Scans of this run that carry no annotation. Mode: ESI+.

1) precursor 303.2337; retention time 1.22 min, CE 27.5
91.9528 19
109.1146 14
130.8720 14
262.0953 100

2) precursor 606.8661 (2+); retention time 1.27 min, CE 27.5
87.0444 14
89.0600 40
91.9519 12
133.0859 28
801.7689 13
898.0027 100
898.5020 94
899.0076 41
1173.6221 19
1174.6028 15

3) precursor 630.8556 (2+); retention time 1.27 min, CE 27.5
87.0443 24
89.0600 100
133.0863 57
177.1133 11
437.2357 12
481.2637 15
927.5008 20
1023.5631 11
1067.5925 15
1111.6156 12

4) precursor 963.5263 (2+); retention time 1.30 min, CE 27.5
963.5376 100
1904.0774 2

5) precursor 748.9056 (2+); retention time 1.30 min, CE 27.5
133.0863 100
497.2375 35
1103.1073 76
1103.6085 62
1104.1096 38
1215.6393 41
1259.6627 54
1303.6930 54
1347.7178 38
1459.7781 34

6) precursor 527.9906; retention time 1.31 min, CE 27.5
57.9626 31
78.0595 37
91.9473 40
91.9525 100
162.0505 37
176.0415 59
176.0661 49
260.0839 36
268.0583 40
302.8539 37

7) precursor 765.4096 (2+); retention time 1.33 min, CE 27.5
765.4193 100
1507.8457 3

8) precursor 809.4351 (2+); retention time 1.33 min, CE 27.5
809.4458 100
1595.9055 2
1596.8638 1

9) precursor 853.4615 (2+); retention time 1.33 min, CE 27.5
853.4720 100
1683.9529 2

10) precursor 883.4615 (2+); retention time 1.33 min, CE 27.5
191.9984 5
883.4722 86
1727.9812 100
1728.9768 25

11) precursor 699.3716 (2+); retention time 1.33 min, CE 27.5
699.3801 100
1375.7705 3
1376.7585 1

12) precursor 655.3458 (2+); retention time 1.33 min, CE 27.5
133.0863 1
655.3539 100
963.5428 1
964.0373 1
1287.7189 4
1288.7202 1

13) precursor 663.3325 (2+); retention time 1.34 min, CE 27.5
143.0794 7
663.3405 25
1287.7175 100
1288.7169 16

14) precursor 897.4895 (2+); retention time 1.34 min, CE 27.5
897.4998 100
1772.0056 3
1773.0111 3

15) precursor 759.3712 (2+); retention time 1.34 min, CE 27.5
164.4214 7
721.8921 2
759.3798 32
1479.7969 100
1480.7987 20

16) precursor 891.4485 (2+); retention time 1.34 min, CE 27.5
193.7723 6
853.4716 3
853.9724 3
854.4662 2
1743.9563 100
1744.9495 23

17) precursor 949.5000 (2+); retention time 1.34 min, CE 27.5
206.6741 4
920.0119 2
920.5168 2
949.5131 100
1860.0601 72
1861.0536 16

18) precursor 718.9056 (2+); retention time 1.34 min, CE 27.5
133.0863 100
393.2097 27
437.2370 33
481.2629 33
525.2905 34
1059.0767 24
1155.6375 35
1199.6655 43
1243.6903 39
1287.7141 28

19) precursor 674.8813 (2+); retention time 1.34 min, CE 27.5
133.0864 100
177.1131 19
393.2110 22
437.2368 29
481.2628 26
525.2900 20
1067.5848 24
1111.6166 31
1155.6382 32
1199.6627 21

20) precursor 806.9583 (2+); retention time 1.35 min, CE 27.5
133.0863 68
481.2636 34
525.2908 40
569.3167 36
1190.6584 74
1191.1565 100
1287.7164 32
1331.7491 38
1375.7648 39
1419.8013 41

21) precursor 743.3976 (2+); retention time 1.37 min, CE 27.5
743.4062 100
1463.8286 3

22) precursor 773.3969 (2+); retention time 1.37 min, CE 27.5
167.5390 5
773.4064 51
1507.8490 100
1508.8533 28

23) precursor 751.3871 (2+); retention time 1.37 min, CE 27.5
133.0844 3
162.6470 7
751.3931 44
1463.8232 100
1464.8236 27

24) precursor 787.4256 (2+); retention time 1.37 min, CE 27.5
787.4327 100
1551.8763 3

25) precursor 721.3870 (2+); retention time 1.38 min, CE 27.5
133.0864 1
721.3931 100
1419.7979 3
1420.8109 1

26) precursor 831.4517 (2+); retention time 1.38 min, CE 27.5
831.4588 100
1639.9302 3

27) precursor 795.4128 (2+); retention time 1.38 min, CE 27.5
172.4308 5
795.4194 56
1551.8761 100
1552.8772 19

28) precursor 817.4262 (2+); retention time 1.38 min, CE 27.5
177.3234 5
817.4343 67
1595.9020 100
1596.8973 24

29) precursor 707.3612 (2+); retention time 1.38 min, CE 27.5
133.0862 4
152.8632 7
707.3673 31
1375.7715 100
1376.7697 22

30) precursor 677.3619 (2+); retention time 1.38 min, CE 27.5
133.0865 2
677.3669 100
1331.7393 4

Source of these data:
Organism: Mus musculus
Mass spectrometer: Thermo Q Exactive Orbitrap
Study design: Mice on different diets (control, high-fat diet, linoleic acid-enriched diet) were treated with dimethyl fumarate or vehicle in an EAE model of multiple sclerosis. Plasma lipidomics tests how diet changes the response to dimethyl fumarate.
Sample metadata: medium: control diet; material: blood plasma; treatment: vehicle; chromatography: Reversed phase; Thermo Acclaim C30 (150 x 2.1mm,3um); diet: ctrl
Title: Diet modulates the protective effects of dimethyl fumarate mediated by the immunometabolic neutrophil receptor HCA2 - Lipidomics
